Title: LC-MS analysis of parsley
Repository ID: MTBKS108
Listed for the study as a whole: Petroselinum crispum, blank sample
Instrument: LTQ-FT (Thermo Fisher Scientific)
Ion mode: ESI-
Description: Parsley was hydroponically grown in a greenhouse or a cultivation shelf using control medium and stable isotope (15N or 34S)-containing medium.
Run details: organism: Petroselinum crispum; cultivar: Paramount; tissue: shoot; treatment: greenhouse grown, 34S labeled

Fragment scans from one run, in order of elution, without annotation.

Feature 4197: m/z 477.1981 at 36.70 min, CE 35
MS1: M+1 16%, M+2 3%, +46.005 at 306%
BIG PEAKS, > 25 %: m/z 148.990, 190.978, 293.117, 314.178, 315.169, 344.255, 345.227, 357.119, 367.264, 431.158
MID-SIZE PEAKS, 5–25 %: m/z 233.166, 389.257, 401.232, 459.291

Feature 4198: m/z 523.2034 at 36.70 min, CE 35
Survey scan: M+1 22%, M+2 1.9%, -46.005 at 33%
BIG PEAKS, > 25 %: m/z 479.337
MID-SIZE PEAKS, 5–25 %: m/z 363.120, 507.325
SMALL PEAKS, ≤ 5 %: m/z 345.340, 465.227, 477.236

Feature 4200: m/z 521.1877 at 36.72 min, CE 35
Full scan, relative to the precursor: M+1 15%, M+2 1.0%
BIG PEAKS, > 25 %: m/z 156.966, 175.080, 183.097, 345.217, 461.231, 503.249
MID-SIZE PEAKS, 5–25 %: m/z 160.924, 192.961, 315.134, 337.044, 405.187, 475.041, 485.266, 502.614

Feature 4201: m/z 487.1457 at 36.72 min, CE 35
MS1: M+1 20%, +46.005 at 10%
BIG PEAKS, > 25 %: m/z 163.022, 323.120, 397.154, 427.168, 443.257, 445.225
MID-SIZE PEAKS, 5–25 %: m/z 160.978, 235.023, 265.061, 325.115, 367.172, 383.259, 441.113, 469.062

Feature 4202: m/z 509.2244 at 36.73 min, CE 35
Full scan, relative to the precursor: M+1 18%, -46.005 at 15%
BIG PEAKS, > 25 %: m/z 463.267
MID-SIZE PEAKS, 5–25 %: m/z 333.292, 361.225, 419.220, 449.314, 491.292
SMALL PEAKS, ≤ 5 %: m/z 175.013, 215.070, 347.302, 379.203, 411.197, 448.500, 473.245, 490.464

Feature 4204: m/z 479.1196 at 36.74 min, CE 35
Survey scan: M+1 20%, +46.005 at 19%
BIG PEAKS, > 25 %: m/z 299.067
MID-SIZE PEAKS, 5–25 %: m/z 329.158, 347.228, 355.195, 433.210, 461.188
SMALL PEAKS, ≤ 5 %: m/z 149.044, 284.186, 316.077, 317.196, 435.110

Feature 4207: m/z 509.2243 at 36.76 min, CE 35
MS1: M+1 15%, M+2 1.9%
BIG PEAKS, > 25 %: m/z 333.275, 449.236, 463.198, 491.393
MID-SIZE PEAKS, 5–25 %: m/z 157.167, 175.006, 346.203, 361.267, 373.088, 391.269, 411.129, 473.346, 490.655
SMALL PEAKS, ≤ 5 %: m/z 332.101

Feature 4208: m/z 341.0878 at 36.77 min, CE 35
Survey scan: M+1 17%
BIG PEAKS, > 25 %: m/z 179.015
MID-SIZE PEAKS, 5–25 %: m/z 135.011

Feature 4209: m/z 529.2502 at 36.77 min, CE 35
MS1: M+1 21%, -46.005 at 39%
BIG PEAKS, > 25 %: m/z 483.317
MID-SIZE PEAKS, 5–25 %: m/z 510.973
SMALL PEAKS, ≤ 5 %: m/z 431.038

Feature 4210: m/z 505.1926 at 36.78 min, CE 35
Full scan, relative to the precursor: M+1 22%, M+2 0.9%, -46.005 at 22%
BIG PEAKS, > 25 %: m/z 447.266, 461.216, 489.234
MID-SIZE PEAKS, 5–25 %: m/z 156.999, 175.039, 325.200, 331.158, 344.042, 345.169, 375.185, 389.232, 426.937, 445.341, 460.420

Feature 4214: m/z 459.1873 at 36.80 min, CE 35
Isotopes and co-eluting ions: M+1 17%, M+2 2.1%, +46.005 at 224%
BIG PEAKS, > 25 %: m/z 327.052
MID-SIZE PEAKS, 5–25 %: m/z 160.973, 162.930, 164.124, 233.106, 293.095
SMALL PEAKS, ≤ 5 %: m/z 159.037, 165.038, 191.081, 205.218, 441.204

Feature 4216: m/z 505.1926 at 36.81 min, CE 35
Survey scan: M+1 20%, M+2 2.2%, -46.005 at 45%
BIG PEAKS, > 25 %: m/z 447.268, 461.184, 489.280
MID-SIZE PEAKS, 5–25 %: m/z 156.982, 161.022, 175.045, 325.069, 331.113, 344.075, 345.187, 389.235, 445.151, 459.300, 488.020

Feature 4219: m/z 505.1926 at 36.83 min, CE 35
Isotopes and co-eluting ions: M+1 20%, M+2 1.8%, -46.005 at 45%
BIG PEAKS, > 25 %: m/z 459.263
MID-SIZE PEAKS, 5–25 %: m/z 445.226
SMALL PEAKS, ≤ 5 %: m/z 175.060, 235.014, 469.213, 487.225

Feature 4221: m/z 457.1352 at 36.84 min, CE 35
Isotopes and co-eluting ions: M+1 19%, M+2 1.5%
BIG PEAKS, > 25 %: m/z 163.092
MID-SIZE PEAKS, 5–25 %: m/z 204.981, 325.147
SMALL PEAKS, ≤ 5 %: m/z 161.084, 413.111, 439.238

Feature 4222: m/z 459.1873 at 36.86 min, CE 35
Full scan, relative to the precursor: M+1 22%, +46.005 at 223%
BIG PEAKS, > 25 %: m/z 327.157
MID-SIZE PEAKS, 5–25 %: m/z 160.937, 163.044, 164.124, 233.144, 293.033, 326.266
SMALL PEAKS, ≤ 5 %: m/z 158.954, 191.122

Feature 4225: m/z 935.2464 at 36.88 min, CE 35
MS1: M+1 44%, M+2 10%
BIG PEAKS, > 25 %: m/z 477.046, 720.182

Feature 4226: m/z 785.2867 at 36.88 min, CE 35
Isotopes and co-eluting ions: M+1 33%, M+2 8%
BIG PEAKS, > 25 %: m/z 325.052, 459.209

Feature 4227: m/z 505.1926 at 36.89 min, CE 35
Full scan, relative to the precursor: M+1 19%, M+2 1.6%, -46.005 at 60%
BIG PEAKS, > 25 %: m/z 459.294

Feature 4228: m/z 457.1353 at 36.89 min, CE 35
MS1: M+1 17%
BIG PEAKS, > 25 %: m/z 163.069
MID-SIZE PEAKS, 5–25 %: m/z 161.027, 205.065, 325.114
SMALL PEAKS, ≤ 5 %: m/z 281.279, 293.072, 337.218, 413.374, 439.240

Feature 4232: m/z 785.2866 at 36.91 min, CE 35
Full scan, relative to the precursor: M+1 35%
BIG PEAKS, > 25 %: m/z 325.075, 459.241

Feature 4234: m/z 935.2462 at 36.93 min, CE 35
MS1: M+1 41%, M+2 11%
BIG PEAKS, > 25 %: m/z 609.480, 847.923, 884.494, 892.321, 918.291
MID-SIZE PEAKS, 5–25 %: m/z 536.202, 610.475, 777.432, 820.512

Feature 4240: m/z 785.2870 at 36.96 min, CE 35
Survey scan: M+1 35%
BIG PEAKS, > 25 %: m/z 325.126, 325.837, 327.232, 459.323, 460.365, 722.491
MID-SIZE PEAKS, 5–25 %: m/z 357.127, 370.961, 437.234, 590.402, 610.484, 622.468, 742.196

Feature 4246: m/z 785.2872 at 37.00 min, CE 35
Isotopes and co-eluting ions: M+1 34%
BIG PEAKS, > 25 %: m/z 324.918, 326.145, 439.148, 622.081, 742.056, 756.218
MID-SIZE PEAKS, 5–25 %: m/z 285.276, 460.291, 610.264, 624.505, 642.185, 726.553

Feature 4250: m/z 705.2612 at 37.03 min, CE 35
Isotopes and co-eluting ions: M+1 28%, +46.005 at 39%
BIG PEAKS, > 25 %: m/z 379.044, 541.121
MID-SIZE PEAKS, 5–25 %: m/z 376.052, 377.120, 540.044, 542.531
SMALL PEAKS, ≤ 5 %: m/z 335.218, 421.005, 509.316, 543.148, 659.297, 661.282

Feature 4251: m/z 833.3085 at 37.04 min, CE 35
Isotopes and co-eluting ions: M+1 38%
BIG PEAKS, > 25 %: m/z 325.127, 507.361, 757.629, 814.208, 815.382
MID-SIZE PEAKS, 5–25 %: m/z 285.232, 361.372, 464.668, 481.516, 505.127, 525.022, 669.338, 696.413, 741.893

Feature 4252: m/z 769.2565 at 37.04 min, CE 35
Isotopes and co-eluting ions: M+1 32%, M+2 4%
BIG PEAKS, > 25 %: m/z 547.366, 567.297, 605.353, 663.279, 751.203
MID-SIZE PEAKS, 5–25 %: m/z 311.062, 363.277, 585.401, 592.165, 593.231, 649.379, 671.273, 733.435

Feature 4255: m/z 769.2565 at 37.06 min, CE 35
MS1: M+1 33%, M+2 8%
BIG PEAKS, > 25 %: m/z 355.372, 593.649, 625.307, 709.090, 724.426, 725.277, 751.383
MID-SIZE PEAKS, 5–25 %: m/z 324.999, 431.398, 592.301, 649.121, 739.243

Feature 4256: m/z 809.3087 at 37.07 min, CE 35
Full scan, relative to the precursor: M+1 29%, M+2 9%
BIG PEAKS, > 25 %: m/z 325.191, 481.039, 483.326, 549.590, 629.376, 644.916, 660.228, 677.027, 773.353
MID-SIZE PEAKS, 5–25 %: m/z 352.683, 517.096, 691.441, 733.112, 791.400

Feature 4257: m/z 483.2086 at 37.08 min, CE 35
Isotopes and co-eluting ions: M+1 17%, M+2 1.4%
BIG PEAKS, > 25 %: m/z 174.932, 307.224, 423.320, 465.343
MID-SIZE PEAKS, 5–25 %: m/z 156.886, 161.025, 339.255, 365.352, 403.189, 421.230, 447.332
SMALL PEAKS, ≤ 5 %: m/z 159.026, 347.237, 377.328

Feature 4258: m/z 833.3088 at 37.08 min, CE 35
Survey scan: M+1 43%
BIG PEAKS, > 25 %: m/z 507.254, 539.191
MID-SIZE PEAKS, 5–25 %: m/z 285.023, 375.173, 400.815, 419.424, 431.334, 484.247, 503.339, 538.171, 545.250, 653.405, 707.396, 814.871
